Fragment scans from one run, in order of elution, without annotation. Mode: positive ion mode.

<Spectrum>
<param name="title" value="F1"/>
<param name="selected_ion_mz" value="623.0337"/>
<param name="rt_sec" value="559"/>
<data>
<p mz="269.937" I="9"/>
<p mz="289.940" I="6"/>
<p mz="311.947" I="6"/>
<p mz="331.954" I="12"/>
<p mz="351.960" I="9"/>
<p mz="353.952" I="7"/>
<p mz="393.965" I="14"/>
<p mz="413.975" I="15"/>
<p mz="415.976" I="15"/>
<p mz="455.983" I="15"/>
<p mz="457.978" I="9"/>
<p mz="475.992" I="20"/>
<p mz="477.989" I="26"/>
<p mz="478.984" I="7"/>
<p mz="540.005" I="75"/>
<p mz="541.015" I="12"/>
<p mz="558.011" I="29"/>
<p mz="623.032" I="100"/>
</data>
</Spectrum>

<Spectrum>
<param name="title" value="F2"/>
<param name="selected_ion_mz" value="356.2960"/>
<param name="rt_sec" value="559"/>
<data>
<p mz="95.012" I="31"/>
<p mz="96.996" I="35"/>
<p mz="101.040" I="34"/>
<p mz="103.025" I="29"/>
<p mz="109.095" I="38"/>
<p mz="119.053" I="48"/>
<p mz="133.067" I="100"/>
<p mz="133.102" I="50"/>
<p mz="137.061" I="36"/>
<p mz="142.091" I="43"/>
<p mz="150.062" I="36"/>
<p mz="165.097" I="32"/>
<p mz="185.172" I="39"/>
<p mz="205.103" I="35"/>
<p mz="213.095" I="42"/>
<p mz="214.111" I="38"/>
<p mz="241.155" I="41"/>
<p mz="313.112" I="32"/>
</data>
</Spectrum>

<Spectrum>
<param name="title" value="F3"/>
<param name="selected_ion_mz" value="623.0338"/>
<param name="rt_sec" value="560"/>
<data>
<p mz="229.153" I="9"/>
<p mz="289.941" I="9"/>
<p mz="290.925" I="8"/>
<p mz="331.953" I="15"/>
<p mz="353.956" I="13"/>
<p mz="373.963" I="9"/>
<p mz="393.968" I="36"/>
<p mz="413.983" I="10"/>
<p mz="415.972" I="16"/>
<p mz="455.986" I="30"/>
<p mz="457.988" I="11"/>
<p mz="475.989" I="35"/>
<p mz="477.989" I="43"/>
<p mz="493.997" I="9"/>
<p mz="540.006" I="84"/>
<p mz="541.009" I="14"/>
<p mz="558.014" I="36"/>
<p mz="623.034" I="100"/>
</data>
</Spectrum>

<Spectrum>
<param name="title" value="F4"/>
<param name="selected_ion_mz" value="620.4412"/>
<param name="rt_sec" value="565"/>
<data>
<p mz="133.085" I="2"/>
<p mz="287.949" I="1"/>
<p mz="291.934" I="1"/>
<p mz="321.241" I="1"/>
<p mz="331.954" I="2"/>
<p mz="393.971" I="4"/>
<p mz="413.976" I="2"/>
<p mz="415.977" I="2"/>
<p mz="455.986" I="3"/>
<p mz="475.994" I="3"/>
<p mz="477.989" I="7"/>
<p mz="540.006" I="17"/>
<p mz="541.013" I="3"/>
<p mz="558.017" I="5"/>
<p mz="620.443" I="100"/>
</data>
</Spectrum>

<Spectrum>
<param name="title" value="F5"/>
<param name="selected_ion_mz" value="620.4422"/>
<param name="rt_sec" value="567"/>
<data>
<p mz="331.949" I="2"/>
<p mz="351.962" I="2"/>
<p mz="353.950" I="2"/>
<p mz="393.964" I="5"/>
<p mz="413.977" I="2"/>
<p mz="415.970" I="4"/>
<p mz="455.983" I="4"/>
<p mz="475.991" I="5"/>
<p mz="477.988" I="8"/>
<p mz="540.005" I="18"/>
<p mz="541.019" I="2"/>
<p mz="558.018" I="7"/>
<p mz="620.443" I="100"/>
</data>
</Spectrum>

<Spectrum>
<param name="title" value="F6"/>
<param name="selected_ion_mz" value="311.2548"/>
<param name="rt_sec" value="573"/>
<data>
<p mz="107.079" I="5"/>
<p mz="120.084" I="4"/>
<p mz="130.063" I="4"/>
<p mz="134.074" I="5"/>
<p mz="135.063" I="5"/>
<p mz="155.089" I="4"/>
<p mz="161.102" I="5"/>
<p mz="195.103" I="4"/>
<p mz="196.091" I="6"/>
<p mz="208.107" I="6"/>
<p mz="225.121" I="4"/>
<p mz="266.132" I="7"/>
<p mz="267.142" I="7"/>
<p mz="268.164" I="6"/>
<p mz="280.084" I="10"/>
<p mz="281.085" I="6"/>
<p mz="309.185" I="7"/>
<p mz="311.255" I="100"/>
</data>
</Spectrum>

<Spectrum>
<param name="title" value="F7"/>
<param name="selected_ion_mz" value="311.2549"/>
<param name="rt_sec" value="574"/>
<data>
<p mz="109.099" I="4"/>
<p mz="121.034" I="4"/>
<p mz="137.102" I="3"/>
<p mz="155.113" I="3"/>
<p mz="182.121" I="3"/>
<p mz="192.132" I="3"/>
<p mz="210.117" I="6"/>
<p mz="220.147" I="4"/>
<p mz="221.119" I="3"/>
<p mz="249.160" I="5"/>
<p mz="264.170" I="3"/>
<p mz="266.130" I="5"/>
<p mz="270.147" I="3"/>
<p mz="280.081" I="11"/>
<p mz="311.255" I="100"/>
</data>
</Spectrum>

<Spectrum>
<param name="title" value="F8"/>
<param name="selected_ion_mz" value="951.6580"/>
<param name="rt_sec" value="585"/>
<data>
<p mz="115.072" I="2"/>
<p mz="157.125" I="4"/>
<p mz="158.135" I="2"/>
<p mz="215.166" I="2"/>
<p mz="229.157" I="2"/>
<p mz="244.124" I="2"/>
<p mz="343.111" I="2"/>
<p mz="430.106" I="2"/>
<p mz="515.174" I="2"/>
<p mz="523.067" I="2"/>
<p mz="525.277" I="2"/>
<p mz="555.120" I="2"/>
<p mz="586.481" I="2"/>
<p mz="588.554" I="3"/>
<p mz="697.268" I="2"/>
<p mz="947.697" I="2"/>
<p mz="949.470" I="2"/>
<p mz="951.656" I="100"/>
</data>
</Spectrum>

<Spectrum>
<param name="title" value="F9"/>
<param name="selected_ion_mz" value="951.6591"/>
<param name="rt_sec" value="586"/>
<data>
<p mz="115.072" I="3"/>
<p mz="157.120" I="3"/>
<p mz="171.118" I="2"/>
<p mz="233.989" I="2"/>
<p mz="244.130" I="3"/>
<p mz="325.189" I="3"/>
<p mz="376.103" I="2"/>
<p mz="444.113" I="2"/>
<p mz="489.278" I="3"/>
<p mz="493.106" I="4"/>
<p mz="496.249" I="2"/>
<p mz="547.255" I="3"/>
<p mz="628.258" I="3"/>
<p mz="656.261" I="2"/>
<p mz="678.054" I="2"/>
<p mz="713.746" I="2"/>
<p mz="949.457" I="2"/>
<p mz="951.660" I="100"/>
</data>
</Spectrum>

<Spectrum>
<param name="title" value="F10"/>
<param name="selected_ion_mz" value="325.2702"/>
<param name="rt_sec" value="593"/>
<data>
<p mz="111.058" I="4"/>
<p mz="133.045" I="5"/>
<p mz="137.033" I="5"/>
<p mz="167.064" I="5"/>
<p mz="177.085" I="5"/>
<p mz="185.072" I="31"/>
<p mz="195.107" I="5"/>
<p mz="206.116" I="6"/>
<p mz="213.063" I="25"/>
<p mz="238.113" I="6"/>
<p mz="247.250" I="4"/>
<p mz="264.112" I="6"/>
<p mz="266.137" I="5"/>
<p mz="278.143" I="6"/>
<p mz="279.165" I="6"/>
<p mz="297.136" I="5"/>
<p mz="323.194" I="5"/>
<p mz="325.271" I="100"/>
</data>
</Spectrum>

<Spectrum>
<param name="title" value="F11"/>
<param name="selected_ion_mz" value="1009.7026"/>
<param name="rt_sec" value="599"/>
<data>
<p mz="115.073" I="2"/>
<p mz="157.119" I="12"/>
<p mz="158.116" I="2"/>
<p mz="175.129" I="1"/>
<p mz="229.163" I="2"/>
<p mz="230.108" I="2"/>
<p mz="285.119" I="2"/>
<p mz="292.236" I="2"/>
<p mz="334.119" I="2"/>
<p mz="357.154" I="1"/>
<p mz="395.118" I="2"/>
<p mz="501.227" I="1"/>
<p mz="505.238" I="2"/>
<p mz="544.274" I="2"/>
<p mz="560.184" I="3"/>
<p mz="656.278" I="3"/>
<p mz="1005.759" I="2"/>
<p mz="1009.703" I="100"/>
</data>
</Spectrum>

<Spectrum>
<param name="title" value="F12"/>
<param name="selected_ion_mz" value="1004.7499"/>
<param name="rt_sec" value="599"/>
<data>
<p mz="117.089" I="8"/>
<p mz="157.121" I="100"/>
<p mz="158.122" I="11"/>
<p mz="159.135" I="7"/>
<p mz="175.133" I="14"/>
<p mz="215.164" I="38"/>
<p mz="229.155" I="9"/>
<p mz="233.177" I="15"/>
<p mz="273.206" I="6"/>
<p mz="331.244" I="7"/>
<p mz="356.066" I="6"/>
<p mz="357.069" I="6"/>
<p mz="437.191" I="7"/>
<p mz="559.510" I="7"/>
<p mz="587.539" I="6"/>
<p mz="677.258" I="6"/>
<p mz="1003.231" I="6"/>
<p mz="1004.753" I="28"/>
</data>
</Spectrum>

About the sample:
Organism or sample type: Staphylococcus aureus
Mass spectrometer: maXis
Medium: BHI liquid medium
Strain: JE2
Setting: anaerobic culture
Material: culture supernatant XAD16 extract
Treatment: monoculture
Method: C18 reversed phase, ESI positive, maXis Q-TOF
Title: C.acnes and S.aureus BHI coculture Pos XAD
